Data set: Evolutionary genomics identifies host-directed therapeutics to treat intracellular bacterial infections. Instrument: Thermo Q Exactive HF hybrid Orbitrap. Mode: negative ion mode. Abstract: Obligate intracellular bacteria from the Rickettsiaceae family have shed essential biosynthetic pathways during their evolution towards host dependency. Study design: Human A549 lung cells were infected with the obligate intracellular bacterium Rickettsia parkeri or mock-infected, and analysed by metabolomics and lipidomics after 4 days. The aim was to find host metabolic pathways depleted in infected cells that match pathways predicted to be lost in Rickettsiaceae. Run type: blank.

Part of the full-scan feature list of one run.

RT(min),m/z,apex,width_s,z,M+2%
12.03,824.6183,2.9e5,13,-,-
12.03,979.7633,2.4e5,8,-,-
12.03,421.2033,1.7e5,19,-,-
12.03,627.5517,1.6e5,16,-,-
12.03,486.8767,1.4e5,4,-,-
12.03,689.5368,1.4e5,4,-,-
12.03,544.2803,1.4e5,19,-,-
12.03,425.1811,1.1e5,7,-,-
12.03,321.1737,1.1e5,4,-,-
12.03,383.1747,9.4e4,20,-,-
12.04,987.7920,2.5e5,13,1,-
12.04,706.5575,2.0e5,3,-,-
12.04,782.5705,1.8e5,11,1,-
12.04,852.6074,1.5e5,12,-,-
12.04,1310.9297,1.0e5,3,-,-
12.04,639.5213,2.0e5,103,-,-
12.04,676.3931,2.0e5,17,-,-
12.04,763.5776,1.4e5,14,-,-
12.04,968.6710,1.4e5,6,-,-
12.04,1243.8621,1.3e5,8,-,-
12.04,1133.8437,1.1e5,4,-,-
12.04,351.2521,1.0e5,9,-,-
12.04,232.1703,8.1e4,6,-,-
12.05,831.6582,1.7e5,12,-,-
12.05,1270.8913,9.7e4,5,-,-
12.05,451.3091,7.5e4,3,-,-
12.06,778.5965,2.5e5,14,1,-
12.06,401.8987,2.3e5,18,-,-
12.06,365.2673,2.2e5,27,-,-
12.06,586.3275,2.2e5,26,-,-
12.06,495.1399,1.9e5,27,-,-
12.06,1225.9212,8.4e4,3,-,-
12.06,231.1233,7.8e4,2,-,-
12.06,877.6647,2.5e5,16,-,-
12.06,619.4625,2.3e5,17,1,-
12.06,805.6252,2.0e5,23,1,-
12.06,439.2840,1.5e5,6,-,-
12.06,700.4150,1.3e5,6,-,-
12.06,308.2677,1.2e5,3,-,-
12.06,508.3722,1.2e5,15,-,-
12.06,295.2643,8.2e4,5,-,-
12.07,920.7146,2.8e5,15,-,-
12.07,878.6668,2.3e5,9,1,-
12.07,423.4211,1.8e5,24,-,-
12.07,286.1116,1.2e5,12,-,-
12.07,1211.9215,1.1e5,2,-,-
12.07,882.5823,9.6e4,5,-,-
12.08,1110.8621,2.2e5,6,-,-
12.08,1109.8593,1.9e5,11,-,-
12.08,267.1967,1.5e5,36,-,-
12.08,623.4892,9.8e4,2,-,-
12.08,435.1030,9.4e4,4,-,-
12.09,849.6333,2.5e5,12,-,-
12.09,313.2389,9.0e4,2,-,-
12.09,405.3041,2.1e5,37,-,-
12.09,1196.8454,1.8e5,7,-,-
12.09,425.2578,1.5e5,3,-,-
12.09,519.1495,1.5e5,20,-,-
12.09,1180.8646,1.3e5,8,-,-
12.09,363.2522,1.1e5,14,-,-
12.09,225.1493,9.2e4,5,-,-
12.09,247.1701,7.8e4,6,-,-
12.10,355.1874,2.8e5,35,-,-
12.10,1111.8610,1.6e5,9,-,-
12.10,832.6607,1.5e5,10,-,-
12.10,347.8608,1.4e5,5,-,-
12.11,921.7153,1.4e5,10,-,-
12.11,407.2836,1.2e5,3,-,-
12.11,853.6097,1.2e5,5,-,-
12.11,251.2016,9.7e4,11,-,-
12.11,435.3419,9.0e4,5,-,-
12.11,329.2487,7.8e4,3,-,-
12.12,1286.9098,2.1e5,13,-,-
12.12,759.6179,1.6e5,14,-,-
12.12,383.1435,1.5e5,20,-,-
12.12,1282.9382,1.5e5,5,-,-
12.12,874.7065,1.4e5,4,-,-
12.12,305.0823,1.2e5,4,-,-
12.12,1259.8904,1.2e5,13,1,-
12.12,1192.9270,1.3e5,3,-,-
12.12,463.3470,1.2e5,6,-,-
12.12,267.1437,9.3e4,5,-,-
12.13,651.6058,1.6e5,5,-,-
12.13,1079.8305,1.4e5,4,-,-
12.13,620.4653,1.2e5,9,-,-
12.13,587.3294,1.2e5,4,-,-
12.13,325.1730,1.1e5,3,-,-
12.13,1062.8339,1.0e5,3,-,-
12.14,1285.9103,2.6e5,9,-,-
12.14,672.4167,1.7e5,9,-,-
12.14,1283.9346,1.3e5,11,-,-
12.14,1168.8735,1.2e5,7,-,-
12.14,411.3481,1.2e5,4,-,-
12.14,289.0873,9.3e4,4,-,-
12.14,445.3538,2.2e5,11,-,-
12.14,379.2804,1.4e5,9,-,-
12.14,253.2097,1.4e5,2,-,-
12.14,390.2948,1.1e5,3,-,-
12.14,951.6482,9.3e4,3,-,-
12.15,231.9432,2.8e5,21,-,-
12.15,316.9210,1.9e5,15,-,-
12.15,993.6945,1.2e5,4,-,-
12.15,231.1234,9.7e4,3,-,-
12.16,387.2753,2.1e5,18,-,-
12.16,418.3261,1.9e5,20,-,-
12.16,359.1540,1.6e5,4,-,-
12.16,607.4589,1.5e5,13,-,-
12.16,293.1951,1.3e5,4,-,-
12.16,658.3678,1.1e5,4,-,-
12.16,485.2793,1.1e5,3,-,-
12.16,438.1781,1.1e5,3,-,-
12.17,577.4150,1.9e5,21,-,-
12.17,369.1273,1.7e5,32,-,-
12.17,1408.1137,1.6e5,2,-,-
12.17,498.1712,1.6e5,9,-,-
12.17,313.2386,1.4e5,7,-,-
12.17,528.4506,1.3e5,23,-,-
12.17,220.1464,1.2e5,4,-,-
12.17,255.2409,1.2e5,10,-,-
12.17,558.3292,1.1e5,3,-,-
12.17,1164.9004,2.6e5,6,-,-
12.17,1049.8041,1.7e5,14,1,-
12.17,225.1856,1.4e5,7,-,-
12.17,256.9632,1.3e5,4,-,-
12.17,517.4096,8.9e4,3,-,-
12.18,625.5058,2.5e5,11,1,-
12.18,1163.8967,1.7e5,8,-,-
12.18,341.2697,9.1e4,6,-,-
12.19,1166.8711,2.2e5,10,1,-
12.19,1098.8774,2.2e5,6,-,-
12.19,1295.9512,2.2e5,15,-,-
12.19,285.2707,1.8e5,38,-,-
12.19,481.1241,1.8e5,24,-,-
12.19,295.2643,1.5e5,9,-,-
12.19,375.2756,9.9e4,7,-,-
12.20,379.2689,2.5e5,13,-,-
12.20,1078.8265,2.5e5,10,-,-
12.20,1234.9771,1.8e5,5,-,-
12.20,1268.8891,1.8e5,11,-,-
12.20,615.5398,1.8e5,23,-,-
12.20,677.5371,1.7e5,38,-,-
12.20,913.9700,1.2e5,2,-,-
12.20,637.5055,1.8e5,10,-,-
12.20,307.0778,1.8e5,12,-,-
12.20,332.2699,1.6e5,10,-,-
12.20,377.2872,1.5e5,4,-,-
12.20,428.8740,1.4e5,9,-,-
12.20,1484.2248,1.3e5,4,-,-
12.20,270.2520,1.1e5,2,-,-
12.21,1191.9252,2.0e5,12,-,-
12.21,553.2667,1.7e5,7,-,-
12.21,587.5083,1.4e5,25,-,-
12.21,347.1516,9.7e4,5,-,-
12.21,407.1686,8.6e4,3,-,-
12.22,516.4061,2.8e5,39,-,-
12.22,1266.9132,2.3e5,5,1,-
12.22,1311.9359,2.1e5,15,-,-
12.22,624.5776,2.0e5,25,-,-
12.22,1397.0191,1.9e5,9,-,-
12.22,1099.8801,1.8e5,6,-,-
12.22,1269.8876,1.6e5,13,-,-
12.22,383.3165,1.4e5,5,-,-
12.22,1409.1132,1.2e5,4,-,-
12.22,1051.8002,1.1e5,10,-,-
12.22,1294.9488,2.3e5,10,-,-
12.22,394.2876,1.8e5,28,-,-
12.22,413.2909,1.7e5,29,-,-
12.22,1122.8712,1.0e5,3,-,-
12.23,682.5716,1.6e5,39,-,-
12.23,532.4725,1.4e5,18,-,-
12.23,268.2365,1.1e5,6,-,-
12.23,223.0281,1.1e5,4,-,-
12.23,228.2046,1.1e5,3,-,-
12.23,1400.9952,9.8e4,4,-,-
12.24,1104.8811,2.4e5,11,-,-
12.24,245.8946,1.7e5,21,-,-
12.24,1296.9532,1.7e5,6,-,-
12.24,1365.0656,1.6e5,4,-,-
12.24,850.6388,1.4e5,4,-,-
12.24,341.2062,1.3e5,26,-,-
12.25,1207.9482,2.9e5,7,-,-
12.25,1192.9287,1.9e5,7,-,-
12.25,622.4777,1.7e5,30,-,-
12.25,353.3426,1.7e5,27,-,-
12.25,337.3113,1.6e5,19,-,-
12.25,1211.9215,1.4e5,9,-,-
12.25,339.2116,1.4e5,4,-,-
12.25,361.1635,1.1e5,2,-,-
12.25,280.2364,2.8e5,33,-,-
12.25,1307.9575,2.6e5,9,-,-
12.25,1265.9094,2.4e5,5,-,-
12.25,1294.0263,2.3e5,9,-,-
12.25,1093.8516,2.3e5,12,-,-
12.25,1336.9964,2.0e5,14,-,-
12.25,1181.8953,1.6e5,4,-,-
12.25,1143.9256,1.5e5,13,1,-
12.25,329.2489,1.3e5,3,-,-
12.25,1339.0016,1.3e5,9,-,-
12.25,321.1740,1.3e5,8,-,-
12.26,1146.8882,2.0e5,10,-,-
